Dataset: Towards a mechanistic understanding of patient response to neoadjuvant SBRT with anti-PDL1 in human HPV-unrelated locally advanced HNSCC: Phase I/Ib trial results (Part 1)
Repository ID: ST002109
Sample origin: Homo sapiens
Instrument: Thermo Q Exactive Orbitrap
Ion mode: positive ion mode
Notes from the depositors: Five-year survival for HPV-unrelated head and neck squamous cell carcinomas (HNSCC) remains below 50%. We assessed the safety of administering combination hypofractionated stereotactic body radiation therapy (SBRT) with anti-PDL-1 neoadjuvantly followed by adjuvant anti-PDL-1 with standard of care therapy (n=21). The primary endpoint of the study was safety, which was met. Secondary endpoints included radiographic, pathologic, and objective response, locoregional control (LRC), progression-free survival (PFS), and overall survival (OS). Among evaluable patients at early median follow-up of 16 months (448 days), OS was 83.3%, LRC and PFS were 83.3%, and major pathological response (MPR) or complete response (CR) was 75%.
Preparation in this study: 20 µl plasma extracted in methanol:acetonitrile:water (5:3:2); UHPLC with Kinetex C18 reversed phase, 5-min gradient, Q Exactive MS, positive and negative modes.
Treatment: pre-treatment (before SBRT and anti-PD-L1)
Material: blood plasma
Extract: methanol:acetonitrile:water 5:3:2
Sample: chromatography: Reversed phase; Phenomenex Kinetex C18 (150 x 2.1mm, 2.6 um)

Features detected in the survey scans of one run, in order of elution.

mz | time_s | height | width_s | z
175.031 | 257 | 2.7e5 | 35 | -
447.099 | 257 | 3.5e4 | 5 | -
133.101 | 257 | 3.3e4 | 1 | -
85.085 | 257 | 2.8e4 | 3 | -
539.145 | 257 | 2.7e4 | 3 | -
192.050 | 257 | 2.5e4 | 3 | -
199.029 | 257 | 9.1e4 | 19 | -
694.018 | 257 | 3.0e4 | 2 | -
290.309 | 258 | 1.3e5 | 5 | -
607.170 | 258 | 3.9e4 | 20 | -
130.123 | 258 | 3.8e4 | 13 | -
612.162 | 258 | 3.7e4 | 2 | -
102.014 | 258 | 3.3e4 | 4 | -
521.117 | 258 | 3.2e4 | 2 | -
443.986 | 258 | 3.1e4 | 3 | -
169.097 | 258 | 2.8e4 | 3 | -
256.263 | 258 | 2.4e4 | 3 | -
110.072 | 258 | 4.5e4 | 11 | -
119.014 | 258 | 3.1e4 | 2 | -
174.112 | 259 | 4.0e4 | 9 | -
168.016 | 259 | 3.9e4 | 8 | -
121.101 | 259 | 3.8e4 | 4 | -
102.533 | 259 | 3.8e4 | 2 | -
87.092 | 259 | 3.6e4 | 3 | -
69.034 | 259 | 3.4e4 | 3 | -
172.169 | 259 | 2.6e4 | 7 | -
462.146 | 259 | 3.2e4 | 3 | -
188.092 | 259 | 2.7e4 | 6 | -
173.514 | 259 | 2.9e4 | 5 | -
295.932 | 260 | 1.0e5 | 2 | -
107.086 | 260 | 3.3e4 | 2 | -
131.070 | 260 | 2.8e4 | 2 | -
127.075 | 260 | 6.1e4 | 22 | -
200.128 | 260 | 4.3e4 | 37 | -
166.528 | 260 | 3.7e4 | 2 | -
112.067 | 260 | 3.1e4 | 4 | -
83.038 | 260 | 2.8e4 | 2 | -
94.547 | 260 | 5.7e4 | 14 | -
129.074 | 260 | 3.5e4 | 3 | -
173.117 | 260 | 3.0e4 | 3 | -
447.099 | 261 | 4.2e4 | 1 | -
149.060 | 261 | 3.6e4 | 5 | -
253.216 | 261 | 3.2e4 | 10 | -
75.101 | 261 | 3.0e4 | 3 | -
148.097 | 261 | 2.8e4 | 6 | -
292.963 | 261 | 7.0e4 | 6 | -
175.533 | 261 | 3.6e4 | 9 | -
124.059 | 261 | 3.4e4 | 5 | -
135.117 | 261 | 3.4e4 | 8 | -
207.033 | 261 | 2.9e4 | 5 | -
257.074 | 261 | 1.5e5 | 13 | -
295.928 | 261 | 1.4e5 | 6 | -
146.117 | 261 | 1.1e5 | 2 | -
584.204 | 261 | 8.0e4 | 3 | -
110.522 | 261 | 7.3e4 | 5 | -
141.051 | 261 | 4.3e4 | 36 | -
435.170 | 261 | 4.1e4 | 14 | -
88.113 | 261 | 3.7e4 | 6 | -
110.009 | 261 | 3.7e4 | 11 | -
388.019 | 261 | 3.5e4 | 2 | -
174.112 | 261 | 3.5e4 | 2 | -
194.081 | 261 | 3.4e4 | 8 | -
188.128 | 261 | 3.0e4 | 3 | -
151.087 | 261 | 3.0e4 | 3 | -
146.060 | 261 | 2.9e4 | 3 | -
210.089 | 261 | 2.8e4 | 3 | -
290.305 | 262 | 1.4e5 | 6 | -
350.014 | 262 | 7.0e4 | 17 | -
164.070 | 262 | 5.1e4 | 11 | -
612.182 | 262 | 4.7e4 | 5 | -
166.050 | 262 | 4.3e4 | 5 | -
182.092 | 262 | 4.1e4 | 4 | -
137.096 | 262 | 3.3e4 | 4 | -
183.101 | 262 | 3.2e4 | 6 | -
612.162 | 262 | 3.0e4 | 3 | -
94.066 | 262 | 3.9e4 | 12 | -
83.537 | 262 | 3.7e4 | 4 | -
156.042 | 263 | 6.2e4 | 3 | -
130.077 | 263 | 4.2e4 | 7 | -
186.112 | 263 | 3.0e4 | 3 | -
290.312 | 263 | 7.2e4 | 7 | -
295.922 | 263 | 6.7e4 | 7 | -
81.034 | 263 | 3.2e4 | 2 | -
127.075 | 264 | 5.9e4 | 2 | -
374.099 | 264 | 3.7e4 | 3 | -
183.065 | 264 | 3.3e4 | 3 | -
539.145 | 264 | 3.2e4 | 3 | -
877.276 | 264 | 2.9e4 | 1 | -
85.085 | 264 | 2.5e4 | 3 | -
125.038 | 264 | 3.4e4 | 7 | -
595.135 | 264 | 2.9e4 | 4 | -
295.934 | 265 | 5.5e4 | 3 | -
429.088 | 265 | 3.5e4 | 4 | -
185.117 | 265 | 3.4e4 | 4 | -
147.076 | 265 | 3.2e4 | 4 | -
168.123 | 265 | 3.0e4 | 7 | -
292.959 | 265 | 5.8e4 | 5 | -
629.152 | 265 | 5.1e4 | 31 | -
332.056 | 265 | 3.9e4 | 9 | -
730.243 | 265 | 3.1e4 | 10 | -
359.027 | 265 | 3.0e4 | 5 | -
685.201 | 265 | 3.0e4 | 3 | -
352.015 | 265 | 2.9e4 | 5 | -
188.092 | 265 | 2.9e4 | 7 | -
297.242 | 265 | 2.8e4 | 10 | -
324.001 | 265 | 2.7e4 | 4 | -
193.122 | 265 | 2.3e4 | 3 | -
293.007 | 266 | 4.6e4 | 8 | -
173.117 | 266 | 3.0e4 | 2 | -
353.026 | 266 | 3.0e4 | 3 | -
135.117 | 266 | 3.7e4 | 18 | -
357.066 | 266 | 3.3e4 | 10 | -
201.076 | 266 | 3.0e4 | 11 | -
87.081 | 266 | 2.9e4 | 9 | -
132.068 | 266 | 2.9e4 | 4 | -
212.091 | 267 | 3.2e4 | 4 | -
267.268 | 267 | 2.5e4 | 2 | -
113.096 | 267 | 2.3e4 | 3 | -
211.133 | 268 | 2.8e4 | 4 | -
595.155 | 268 | 2.6e4 | 3 | -
293.234 | 268 | 5.5e4 | 9 | -
185.081 | 268 | 3.0e4 | 4 | -
214.122 | 268 | 2.9e4 | 2 | -
539.145 | 268 | 2.9e4 | 3 | -
429.088 | 268 | 2.8e4 | 3 | -
174.128 | 268 | 2.8e4 | 6 | -
173.079 | 268 | 2.7e4 | 5 | -
634.105 | 268 | 2.7e4 | 4 | -
100.033 | 269 | 4.0e4 | 3 | -
521.136 | 269 | 3.8e4 | 11 | -
253.216 | 269 | 3.5e4 | 3 | -
133.101 | 269 | 3.4e4 | 9 | -
181.026 | 269 | 3.2e4 | 5 | -
179.106 | 269 | 2.2e4 | 4 | -
174.112 | 269 | 3.1e4 | 4 | -
83.038 | 269 | 3.5e4 | 10 | -
225.185 | 269 | 2.3e4 | 3 | -
127.075 | 270 | 6.1e4 | 6 | -
353.027 | 270 | 2.5e4 | 4 | -
370.999 | 271 | 3.3e4 | 2 | -
156.077 | 271 | 3.4e4 | 17 | -
133.050 | 271 | 3.3e4 | 8 | -
112.067 | 271 | 2.9e4 | 6 | -
150.055 | 271 | 2.6e4 | 13 | -
221.117 | 271 | 2.6e4 | 4 | -
95.061 | 271 | 3.0e4 | 4 | -
130.077 | 272 | 3.9e4 | 24 | -
89.072 | 272 | 3.6e4 | 9 | -
202.107 | 272 | 3.2e4 | 4 | -
153.054 | 272 | 3.2e4 | 7 | -
99.092 | 272 | 3.1e4 | 9 | -
393.001 | 272 | 2.6e4 | 4 | -
207.033 | 272 | 2.7e4 | 6 | -
107.086 | 272 | 3.2e4 | 10 | -
109.065 | 273 | 2.4e4 | 7 | -
595.156 | 273 | 2.6e4 | 2 | -
188.092 | 273 | 2.6e4 | 4 | -
125.043 | 273 | 2.1e4 | 2 | -
237.221 | 274 | 3.2e4 | 5 | -
88.113 | 274 | 2.4e4 | 4 | -
116.043 | 274 | 2.2e4 | 3 | -
290.304 | 274 | 4.7e4 | 3 | -
172.169 | 274 | 2.4e4 | 2 | -
152.036 | 274 | 2.2e4 | 3 | -
201.148 | 274 | 2.0e4 | 2 | -
83.536 | 274 | 3.0e4 | 3 | -
429.088 | 274 | 2.4e4 | 2 | -
357.008 | 276 | 4.6e4 | 18 | -
185.117 | 276 | 3.9e4 | 10 | -
174.128 | 276 | 3.5e4 | 8 | -
353.026 | 276 | 3.3e4 | 3 | -
269.247 | 276 | 3.3e4 | 7 | -
150.091 | 276 | 3.2e4 | 8 | -
281.247 | 276 | 3.0e4 | 6 | -
125.023 | 276 | 2.8e4 | 4 | -
182.058 | 276 | 2.8e4 | 4 | -
183.065 | 276 | 2.7e4 | 7 | -
674.075 | 276 | 2.5e4 | 3 | -
187.133 | 276 | 2.3e4 | 4 | -
355.012 | 276 | 9.0e4 | 19 | -
127.075 | 276 | 7.1e4 | 14 | -
293.007 | 276 | 3.3e4 | 2 | -
211.169 | 276 | 3.1e4 | 8 | -
357.066 | 276 | 3.0e4 | 5 | -
332.057 | 276 | 2.9e4 | 5 | -
149.060 | 276 | 3.2e4 | 13 | -
109.522 | 277 | 3.5e4 | 7 | -
194.117 | 277 | 3.4e4 | 9 | -
128.951 | 277 | 2.7e4 | 4 | -
157.097 | 277 | 2.6e4 | 4 | -
112.967 | 277 | 2.5e4 | 6 | -
373.016 | 277 | 4.3e4 | 23 | -
521.117 | 277 | 3.7e4 | 15 | -
98.014 | 277 | 3.4e4 | 8 | -
73.029 | 277 | 2.6e4 | 8 | -
595.155 | 278 | 2.7e4 | 1 | -
165.983 | 278 | 3.5e4 | 5 | -
607.171 | 278 | 2.6e4 | 3 | -
539.145 | 279 | 3.2e4 | 16 | -
183.065 | 279 | 2.9e4 | 5 | -
118.065 | 279 | 3.2e4 | 4 | -
116.972 | 279 | 2.8e4 | 3 | -
203.102 | 279 | 3.8e4 | 19 | -
224.128 | 279 | 3.2e4 | 4 | -
352.015 | 279 | 3.2e4 | 10 | -
227.164 | 279 | 2.3e4 | 3 | -
355.024 | 280 | 8.9e4 | 8 | -
370.023 | 280 | 6.4e4 | 7 | -
435.170 | 280 | 4.0e4 | 10 | -
171.065 | 280 | 3.6e4 | 6 | -
343.017 | 280 | 3.5e4 | 7 | -
595.135 | 280 | 3.3e4 | 6 | -
253.216 | 280 | 3.2e4 | 3 | -
359.006 | 280 | 2.9e4 | 6 | -
207.033 | 280 | 2.5e4 | 7 | -
210.112 | 280 | 2.4e4 | 4 | -
307.113 | 280 | 5.5e4 | 26 | -
393.001 | 280 | 3.7e4 | 19 | -
208.039 | 280 | 3.5e4 | 4 | -
368.998 | 280 | 3.1e4 | 3 | -
353.010 | 280 | 3.1e4 | 8 | -
202.107 | 280 | 3.1e4 | 5 | -
94.066 | 280 | 3.5e4 | 15 | -
182.092 | 280 | 3.3e4 | 28 | -
88.113 | 280 | 3.0e4 | 3 | -
168.016 | 280 | 2.9e4 | 4 | -
186.112 | 280 | 2.8e4 | 12 | -
95.061 | 280 | 2.5e4 | 3 | -
185.081 | 280 | 2.4e4 | 1 | -
353.026 | 281 | 4.2e4 | 13 | -
113.096 | 281 | 2.6e4 | 6 | -
159.065 | 281 | 3.4e4 | 7 | -
89.072 | 282 | 2.9e4 | 3 | -
141.102 | 283 | 2.3e4 | 7 | -
225.185 | 283 | 2.5e4 | 3 | -
152.036 | 283 | 2.6e4 | 5 | -
295.927 | 285 | 4.2e4 | 5 | -
214.122 | 285 | 2.9e4 | 7 | -
368.999 | 285 | 2.8e4 | 5 | -
428.036 | 285 | 2.6e4 | 5 | -
131.930 | 285 | 2.6e4 | 6 | -
114.972 | 285 | 2.6e4 | 2 | -
141.051 | 285 | 2.5e4 | 3 | -
125.023 | 285 | 2.4e4 | 2 | -
292.961 | 285 | 2.3e4 | 2 | -
281.247 | 285 | 2.3e4 | 2 | -
163.075 | 285 | 2.3e4 | 2 | -
221.117 | 285 | 2.3e4 | 3 | -
137.132 | 285 | 2.3e4 | 3 | -
118.065 | 285 | 2.3e4 | 2 | -
83.038 | 286 | 2.7e4 | 6 | -
188.128 | 286 | 2.4e4 | 5 | -
174.034 | 286 | 3.1e4 | 7 | -
112.067 | 286 | 2.2e4 | 5 | -
129.074 | 287 | 2.7e4 | 11 | -
224.128 | 287 | 2.6e4 | 13 | -
227.164 | 287 | 2.4e4 | 6 | -
159.102 | 287 | 2.2e4 | 3 | -
623.135 | 287 | 2.2e4 | 2 | -
116.043 | 287 | 2.1e4 | 5 | -
155.975 | 287 | 2.5e4 | 4 | -
103.087 | 288 | 2.8e4 | 5 | -
75.101 | 288 | 2.6e4 | 9 | -
125.003 | 288 | 2.6e4 | 6 | -
353.010 | 288 | 3.5e4 | 10 | -
125.043 | 288 | 2.7e4 | 5 | -
210.061 | 288 | 2.5e4 | 3 | -
172.206 | 288 | 2.2e4 | 3 | -
120.081 | 289 | 2.6e4 | 6 | -
94.066 | 289 | 2.8e4 | 6 | -
131.930 | 289 | 3.2e4 | 2 | -
595.134 | 289 | 2.7e4 | 2 | -
150.055 | 289 | 2.6e4 | 9 | -
186.112 | 289 | 2.5e4 | 4 | -
85.048 | 289 | 2.4e4 | 2 | -
140.996 | 289 | 2.3e4 | 5 | -
152.036 | 290 | 2.8e4 | 5 | -
141.102 | 290 | 2.7e4 | 5 | -
146.030 | 290 | 2.7e4 | 8 | -
141.051 | 291 | 3.5e4 | 3 | -
145.041 | 291 | 2.5e4 | 4 | -
113.108 | 291 | 3.4e4 | 7 | -
152.995 | 291 | 3.0e4 | 6 | -
658.224 | 291 | 2.7e4 | 9 | -
200.092 | 291 | 2.7e4 | 5 | -
199.069 | 291 | 2.6e4 | 4 | -
352.016 | 291 | 2.4e4 | 5 | -
111.541 | 292 | 2.8e4 | 7 | -
100.012 | 292 | 2.8e4 | 16 | -
71.030 | 292 | 3.0e4 | 8 | -
225.185 | 292 | 2.9e4 | 7 | -
118.065 | 292 | 2.8e4 | 8 | -
217.106 | 292 | 2.6e4 | 3 | -
137.132 | 292 | 2.5e4 | 5 | -
118.032 | 292 | 2.2e4 | 5 | -
132.004 | 292 | 2.1e4 | 3 | -
150.091 | 292 | 2.8e4 | 7 | -
212.091 | 292 | 2.6e4 | 3 | -
213.148 | 293 | 3.2e4 | 6 | -
373.015 | 293 | 3.1e4 | 2 | -
355.011 | 293 | 2.8e4 | 3 | -
183.065 | 293 | 2.6e4 | 8 | -
202.107 | 293 | 2.4e4 | 7 | -
406.138 | 293 | 2.3e4 | 2 | -
109.023 | 293 | 2.7e4 | 3 | -
127.075 | 294 | 7.0e4 | 8 | -
269.107 | 294 | 2.4e4 | 2 | -
241.179 | 295 | 2.6e4 | 9 | -
120.066 | 295 | 3.0e4 | 4 | -
668.176 | 297 | 2.4e4 | 2 | -
539.145 | 297 | 3.0e4 | 4 | -
167.143 | 297 | 2.4e4 | 3 | -
201.148 | 297 | 2.1e4 | 3 | -
406.138 | 298 | 2.6e4 | 2 | -
